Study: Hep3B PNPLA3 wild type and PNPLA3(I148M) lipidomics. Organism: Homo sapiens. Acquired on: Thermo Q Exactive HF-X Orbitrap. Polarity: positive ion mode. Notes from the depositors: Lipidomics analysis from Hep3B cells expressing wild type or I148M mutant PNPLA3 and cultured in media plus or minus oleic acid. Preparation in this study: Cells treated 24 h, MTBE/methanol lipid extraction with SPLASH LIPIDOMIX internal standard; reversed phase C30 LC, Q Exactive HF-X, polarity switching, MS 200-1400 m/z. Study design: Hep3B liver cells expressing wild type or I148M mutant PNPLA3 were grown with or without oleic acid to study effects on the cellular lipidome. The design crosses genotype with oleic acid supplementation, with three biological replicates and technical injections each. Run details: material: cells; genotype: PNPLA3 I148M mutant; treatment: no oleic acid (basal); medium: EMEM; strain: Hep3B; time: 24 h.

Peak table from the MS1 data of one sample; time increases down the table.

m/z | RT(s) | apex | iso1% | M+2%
853.6503 | 865 | 4.8e5 | - | -
1602.2384 | 866 | 1.6e6 | 101 | 67
798.0917 | 866 | 6.7e5 | - | -
648.5549 | 866 | 5.5e5 | - | -
1508.1612 | 866 | 2.4e6 | 94 | 58
852.5876 | 866 | 1.4e6 | - | -
828.5756 | 866 | 1.3e6 | - | -
1518.1459 | 866 | 1.2e6 | 122 | 85
624.5544 | 866 | 7.0e5 | - | -
1560.1934 | 867 | 2.5e6 | 95 | 73
1550.2099 | 867 | 2.2e6 | 89 | -
214.4808 | 867 | 1.7e6 | - | -
762.6623 | 867 | 9.1e5 | - | -
788.8010 | 867 | 7.7e5 | - | -
741.6281 | 867 | 5.9e5 | - | -
1546.1723 | 867 | 5.6e5 | - | -
835.6589 | 867 | 5.2e5 | - | -
1563.2054 | 868 | 8.4e5 | - | -
302.7932 | 868 | 6.4e5 | - | -
1576.2261 | 869 | 3.8e6 | - | -
752.5723 | 869 | 1.4e6 | - | -
788.4324 | 869 | 6.4e5 | 94 | -
302.7890 | 869 | 6.0e5 | - | -
844.6065 | 870 | 4.1e6 | 42 | 17
789.7047 | 870 | 2.5e6 | - | -
1578.2374 | 870 | 2.2e6 | 46 | -
789.5503 | 870 | 1.5e6 | - | -
783.1707 | 870 | 1.3e6 | - | -
740.6381 | 870 | 1.2e6 | - | -
788.4804 | 870 | 1.2e6 | - | -
796.1478 | 870 | 1.2e6 | - | -
1514.1137 | 870 | 9.7e5 | 144 | 56
808.6647 | 870 | 9.0e5 | - | -
784.5204 | 870 | 8.8e5 | - | -
795.0889 | 870 | 7.0e5 | - | -
764.5655 | 870 | 6.7e5 | - | -
758.6057 | 870 | 6.7e5 | - | -
1511.1775 | 870 | 6.0e5 | - | -
807.8748 | 870 | 5.8e5 | - | -
778.5758 | 871 | 3.3e6 | 45 | 22
1354.8934 | 871 | 3.0e6 | 120 | 52
1556.1629 | 871 | 1.3e6 | 137 | 69
1337.8671 | 872 | 5.3e6 | 89 | 34
1359.8476 | 872 | 2.9e6 | 85 | 40
789.6876 | 872 | 2.1e6 | - | -
1537.1887 | 872 | 1.7e6 | - | -
789.0300 | 872 | 1.1e6 | 55 | -
794.6235 | 872 | 7.0e5 | - | -
659.5977 | 872 | 6.3e5 | - | -
1577.2303 | 873 | 3.8e6 | - | -
827.5754 | 873 | 2.2e6 | - | -
800.1081 | 874 | 1.3e6 | - | -
1611.2138 | 874 | 6.6e5 | - | -
1150.7820 | 874 | 6.7e6 | 66 | 30
788.7020 | 874 | 5.4e6 | - | -
1172.7647 | 874 | 1.1e6 | 58 | -
789.7295 | 874 | 1.1e6 | - | -
872.5667 | 874 | 9.0e5 | - | -
809.5879 | 874 | 8.5e5 | - | -
834.6033 | 874 | 6.6e5 | - | -
826.5724 | 875 | 4.1e6 | - | -
795.1329 | 875 | 2.4e6 | - | -
892.6062 | 875 | 1.9e6 | 64 | -
848.6161 | 875 | 1.1e6 | - | -
1598.2084 | 875 | 9.4e5 | 75 | -
1204.9048 | 875 | 6.3e5 | - | -
792.5712 | 875 | 5.5e5 | - | -
789.4851 | 875 | 5.4e5 | - | -
782.1781 | 876 | 2.4e6 | - | -
811.1007 | 876 | 1.6e6 | - | -
790.5561 | 876 | 1.2e6 | - | -
859.2502 | 876 | 9.4e5 | 70 | 69
716.5530 | 876 | 7.4e5 | - | -
789.0129 | 876 | 7.1e5 | - | -
878.5856 | 877 | 1.4e6 | 60 | -
947.5761 | 877 | 6.9e5 | - | -
758.2224 | 877 | 5.0e5 | - | -
832.6539 | 878 | 2.7e6 | - | -
849.6190 | 878 | 8.5e5 | 63 | -
840.5721 | 878 | 7.3e5 | 68 | -
886.6285 | 878 | 6.7e5 | - | -
614.4836 | 879 | 2.0e6 | - | -
808.6363 | 880 | 1.9e6 | - | -
766.5742 | 880 | 1.2e6 | 47 | -
946.5716 | 881 | 9.2e5 | - | -
633.5812 | 881 | 7.9e5 | 42 | -
588.5521 | 881 | 6.7e5 | - | -
655.5647 | 882 | 1.7e6 | 36 | -
1584.1943 | 882 | 8.2e5 | 109 | 64
782.6542 | 882 | 7.5e5 | 68 | -
894.6159 | 882 | 6.1e5 | - | -
754.6152 | 882 | 4.8e5 | - | -
807.6347 | 882 | 3.9e6 | - | -
662.5719 | 882 | 1.7e6 | 51 | -
1120.7701 | 882 | 8.0e5 | 77 | -
891.6663 | 882 | 6.1e5 | 47 | -
609.6042 | 882 | 5.1e5 | - | -
683.4999 | 883 | 6.3e5 | - | -
780.5525 | 883 | 5.9e5 | - | -
1328.8778 | 884 | 2.5e6 | 83 | 36
